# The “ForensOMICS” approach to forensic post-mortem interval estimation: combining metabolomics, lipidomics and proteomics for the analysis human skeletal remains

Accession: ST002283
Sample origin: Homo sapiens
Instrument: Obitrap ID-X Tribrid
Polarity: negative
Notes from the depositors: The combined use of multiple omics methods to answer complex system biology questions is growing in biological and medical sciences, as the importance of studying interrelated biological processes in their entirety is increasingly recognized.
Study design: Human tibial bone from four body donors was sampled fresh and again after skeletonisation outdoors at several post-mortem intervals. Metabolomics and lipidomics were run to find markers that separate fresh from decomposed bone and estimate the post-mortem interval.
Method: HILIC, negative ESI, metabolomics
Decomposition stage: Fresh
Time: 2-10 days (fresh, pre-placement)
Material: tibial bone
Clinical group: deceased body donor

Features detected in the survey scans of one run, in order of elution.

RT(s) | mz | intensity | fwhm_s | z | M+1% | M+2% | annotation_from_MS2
552 | 997.730 | 2.9e5 | 38 | 1 | 68 | - |
554 | 828.654 | 8.4e5 | 5 | 1 | 54 | 21 |
555 | 1000.748 | 3.0e5 | 34 | - | - | - |
555 | 966.728 | 1.3e6 | 17 | - | - | - |
556 | 833.671 | 8.2e5 | 5 | 1 | 50 | 12 | SM 40:0;O2, C45H93N2O6P [M+HCOO]-
556 | 622.575 | 4.5e5 | 5 | 1 | 50 | 12 |
557 | 991.740 | 1.3e6 | 22 | 1 | 61 | - |
557 | 1045.749 | 6.2e5 | 14 | 1 | 68 | 26 |
558 | 638.570 | 4.1e6 | 5 | 1 | 42 | 10 |
558 | 628.541 | 5.1e5 | 6 | 1 | 43 | 40 |
559 | 690.601 | 7.9e6 | 5 | 1 | 49 | 13 | C43H80NO5-
559 | 680.573 | 9.6e5 | 6 | 1 | 62 | 43 |
559 | 707.592 | 3.2e5 | 5 | 1 | 50 | 10 |
559 | 758.589 | 3.2e5 | 5 | 1 | 40 | 14 | C44H81NNaO7-
559 | 804.579 | 2.6e5 | 5 | 1 | 45 | 26 |
560 | 1180.789 | 2.8e5 | 5 | 1 | 78 | 30 | C61H114NO20-
561 | 664.586 | 3.9e6 | 5 | 1 | 46 | 11 | C41H78NO5-
561 | 845.671 | 3.6e6 | 5 | 1 | 53 | 16 | C46H93N2O6P [M+HCOO]-
561 | 913.659 | 4.9e5 | 5 | 1 | 58 | 18 | C48H95N2NaO10P-
562 | 654.557 | 5.6e5 | 5 | 1 | 50 | 38 |
565 | 1007.772 | 5.2e5 | 18 | 1 | 65 | - |
566 | 931.720 | 8.5e5 | 21 | 1 | 59 | - |
566 | 981.756 | 4.7e5 | 19 | 1 | 63 | - |
566 | 1001.759 | 3.4e5 | 47 | 1 | 61 | - |
567 | 527.444 | 7.4e6 | 6 | 1 | 39 | 8 | C35H59O3-
568 | 957.734 | 5.1e5 | 18 | - | - | - |
568 | 903.689 | 4.4e5 | 11 | - | - | - |
568 | 908.723 | 2.7e5 | 29 | - | - | - |
570 | 710.627 | 6.6e5 | 6 | 1 | 44 | 11 | C43H84NO6-
570 | 999.744 | 4.9e5 | 31 | - | - | - |
571 | 640.586 | 2.7e5 | 5 | 1 | 52 | 12 | C39H78NO5-
571 | 1018.736 | 9.3e5 | 5 | 1 | 65 | 22 | C55H104NO15-
571 | 904.692 | 2.5e5 | 11 | - | - | - |
572 | 965.762 | 5.8e5 | 15 | 1 | 61 | - |
572 | 929.704 | 4.1e5 | 9 | 1 | 57 | - |
572 | 842.669 | 2.8e5 | 5 | 1 | 55 | 16 | C48H92NO10-
573 | 958.738 | 3.3e5 | 18 | - | - | - |
574 | 637.586 | 8.3e5 | 5 | 1 | 41 | 10 |
574 | 992.781 | 4.7e5 | 14 | 1 | 22 | - |
575 | 678.601 | 1.3e6 | 5 | 1 | 46 | 13 | C42H80NO5-
575 | 668.573 | 2.5e5 | 5 | 1 | 57 | 41 |
575 | 991.777 | 7.1e5 | 14 | - | - | - |
575 | 885.703 | 3.1e5 | 6 | 1 | 58 | 20 |
577 | 652.586 | 1.3e6 | 5 | 1 | 42 | 10 |
577 | 995.770 | 4.1e5 | 17 | 1 | 61 | 20 |
578 | 1017.792 | 2.5e5 | 15 | 1 | 67 | - |
579 | 859.687 | 1.6e7 | 5 | 1 | 54 | 17 |
579 | 995.661 | 4.8e5 | 5 | 1 | 53 | 20 |
579 | 799.662 | 3.1e5 | 5 | 1 | 49 | 17 |
579 | 955.720 | 2.8e5 | 19 | 1 | 73 | - |
579 | 927.674 | 2.2e6 | 6 | 1 | 58 | 13 | C49H97N2NaO10P-
579 | 953.759 | 7.5e5 | 8 | 1 | 54 | 17 |
579 | 849.658 | 4.8e5 | 6 | 1 | 60 | 45 |
580 | 989.644 | 3.5e5 | 5 | 1 | 56 | 21 |
581 | 979.776 | 1.6e6 | 14 | 1 | 62 | 19 |
584 | 929.703 | 2.4e5 | 6 | - | - | - |
584 | 965.723 | 2.7e5 | 11 | - | - | - |
586 | 691.534 | 5.0e5 | 113 | - | - | - |
587 | 1005.792 | 2.5e5 | 14 | 1 | 58 | - |
590 | 856.684 | 1.1e6 | 5 | 1 | 52 | 17 | C49H94NO10-
591 | 676.622 | 1.4e6 | 5 | 1 | 48 | 13 |
591 | 861.702 | 4.6e5 | 6 | 1 | 51 | 15 | SM 42:0;O2, C47H97N2O6P [M+HCOO]-
592 | 692.617 | 2.8e7 | 5 | 1 | 48 | 12 | C43H82NO5-
592 | 682.589 | 3.6e6 | 5 | 1 | 46 | 34 |
592 | 760.604 | 1.0e6 | 5 | 1 | 51 | 15 | C44H83NNaO7-
592 | 709.607 | 8.3e5 | 6 | 1 | 49 | 13 |
592 | 806.592 | 4.7e5 | 4 | 1 | 57 | 26 |
593 | 879.690 | 3.1e5 | 13 | 1 | 69 | - |
594 | 656.573 | 2.3e6 | 5 | 1 | 47 | 35 |
594 | 650.607 | 2.0e6 | 5 | 1 | 45 | 11 |
594 | 780.578 | 5.4e5 | 5 | 1 | 57 | 18 |
594 | 895.676 | 3.1e5 | 18 | - | - | - |
595 | 666.602 | 2.0e7 | 5 | 1 | 46 | 11 | C41H80NO5-
595 | 1009.787 | 1.3e6 | 15 | 1 | 67 | 27 |
595 | 734.588 | 6.8e5 | 5 | 1 | 48 | 14 |
595 | 718.633 | 3.1e5 | 5 | 1 | 54 | 15 |
596 | 1035.803 | 7.2e5 | 17 | 1 | 74 | - |
596 | 909.735 | 3.7e5 | 16 | 1 | 59 | 23 |
596 | 873.703 | 2.8e5 | 6 | 1 | 54 | 23 |
597 | 905.705 | 1.5e6 | 13 | 1 | 60 | - |
597 | 922.698 | 3.7e5 | 15 | - | - | - |
598 | 932.724 | 1.6e6 | 12 | - | - | - |
600 | 921.696 | 5.2e5 | 14 | - | - | - |
600 | 931.721 | 2.6e6 | 11 | - | - | - |
602 | 993.793 | 1.8e6 | 14 | 1 | 64 | 24 |
602 | 957.736 | 1.5e6 | 11 | 1 | 65 | - |
602 | 706.632 | 8.3e5 | 5 | 1 | 47 | 13 |
603 | 1019.808 | 1.3e6 | 13 | 1 | 69 | 27 |
605 | 695.636 | 3.9e5 | 5 | 1 | 27 | 5 |
607 | 668.617 | 7.9e5 | 4 | 1 | 53 | 12 | C41H82NO5-
608 | 712.643 | 3.9e5 | 5 | 1 | 46 | 15 | C42H85NO4 [M+HCOO]-
611 | 664.622 | 3.5e5 | 5 | 1 | 45 | 12 |
611 | 710.627 | 2.8e5 | 4 | 1 | 42 | - |
612 | 680.617 | 6.5e6 | 4 | 1 | 48 | 12 | C42H82NO5-
612 | 670.589 | 1.0e6 | 4 | 1 | 54 | 38 |
612 | 697.607 | 2.5e5 | 4 | 1 | 44 | 14 |
612 | 748.604 | 2.2e5 | 5 | 1 | 56 | 19 | C43H83NNaO7-
616 | 897.692 | 5.0e5 | 10 | 1 | 62 | 47 |
618 | 964.785 | 2.6e5 | 8 | - | - | - |
618 | 907.720 | 2.0e6 | 12 | 1 | 58 | 21 |
619 | 937.765 | 4.3e5 | 18 | 1 | 67 | 20 |
620 | 923.708 | 8.9e5 | 13 | 1 | 67 | - |
621 | 405.266 | 7.0e5 | 38 | - | - | - |
624 | 933.736 | 5.6e6 | 12 | 1 | 62 | - |
624 | 720.648 | 9.2e5 | 6 | 1 | 43 | 11 |
624 | 949.724 | 6.5e5 | 13 | 1 | 79 | - |
624 | 682.632 | 2.6e5 | 5 | 1 | 45 | - | C42H84NO5-
624 | 652.622 | 2.5e5 | 5 | 1 | 53 | 15 |
625 | 959.751 | 4.9e6 | 10 | 1 | 64 | - |
626 | 963.780 | 3.7e5 | 19 | - | - | - |
627 | 694.633 | 3.9e7 | 4 | 1 | 48 | 13 | C43H84NO5-
627 | 805.620 | 2.6e6 | 24 | 1 | 67 | 29 |
627 | 678.638 | 2.4e6 | 4 | 1 | 46 | 11 |
627 | 684.604 | 2.4e6 | 5 | 1 | 48 | 37 |
627 | 763.573 | 2.1e6 | 42 | 1 | 57 | 24 |
627 | 877.659 | 1.9e6 | 52 | 1 | 68 | 37 |
627 | 762.619 | 9.6e5 | 5 | 1 | 47 | 12 | C44H85NNaO7-
627 | 835.612 | 9.3e5 | 52 | 1 | 73 | 32 |
627 | 711.622 | 6.2e5 | 5 | 1 | 45 | 12 |
627 | 808.613 | 5.2e5 | 5 | 1 | 66 | 20 |
627 | 648.625 | 2.6e5 | 4 | 1 | 51 | - |
627 | 954.648 | 2.2e5 | 16 | 1 | 69 | 41 |
630 | 1021.823 | 2.4e5 | 12 | 1 | 60 | 23 |
639 | 696.648 | 8.2e5 | 5 | 1 | 52 | 11 | C43H86NO5-
640 | 909.732 | 3.3e5 | 22 | 1 | 63 | - |
641 | 935.751 | 3.1e6 | 13 | 1 | 62 | 20 |
642 | 925.723 | 7.8e5 | 13 | 1 | 61 | 51 |
643 | 708.648 | 7.7e5 | 5 | 1 | 52 | 13 | C44H86NO5-
643 | 951.738 | 6.5e5 | 13 | 1 | 80 | 49 |
645 | 961.766 | 2.8e6 | 11 | 1 | 65 | 24 |
651 | 987.783 | 2.2e5 | 19 | - | - | - |
658 | 722.664 | 5.5e5 | 5 | 1 | 49 | 12 | C44H87NO3 [M+HCOO]-
669 | 963.782 | 3.5e5 | 13 | 1 | 66 | 22 |
679 | 796.594 | 2.9e5 | 20 | - | - | - |
680 | 797.591 | 2.7e5 | 20 | 1 | 54 | - |
680 | 795.591 | 4.8e5 | 21 | - | - | - |
680 | 873.607 | 2.8e5 | 21 | 1 | 62 | - |
697 | 514.891 | 2.2e5 | 67 | - | - | - |
707 | 367.242 | 6.2e5 | 23 | 1 | 23 | - |
708 | 867.630 | 2.3e5 | 17 | - | - | - |
729 | 514.891 | 2.2e5 | 21 | - | - | - |
735 | 867.630 | 2.7e5 | 15 | - | - | - |
737 | 367.242 | 5.7e5 | 18 | - | - | - |
738 | 446.903 | 2.7e5 | 24 | - | - | - |
763 | 446.904 | 2.8e5 | 23 | - | - | - |
763 | 481.328 | 2.3e5 | 16 | 1 | 37 | 47 |
764 | 367.242 | 6.3e5 | 18 | 1 | 22 | 38 |
764 | 867.630 | 3.3e5 | 16 | 1 | 73 | 71 |
766 | 514.891 | 2.2e5 | 21 | 1 | 12 | - |
782 | 867.630 | 3.0e5 | 14 | 1 | 79 | 72 |
795 | 919.706 | 1.1e6 | 56 | - | - | - |
795 | 921.708 | 4.4e5 | 56 | - | - | - |
806 | 920.708 | 8.7e5 | 82 | - | - | - |
821 | 909.677 | 2.8e5 | 25 | - | - | - |
832 | 987.786 | 2.5e5 | 62 | - | - | - |
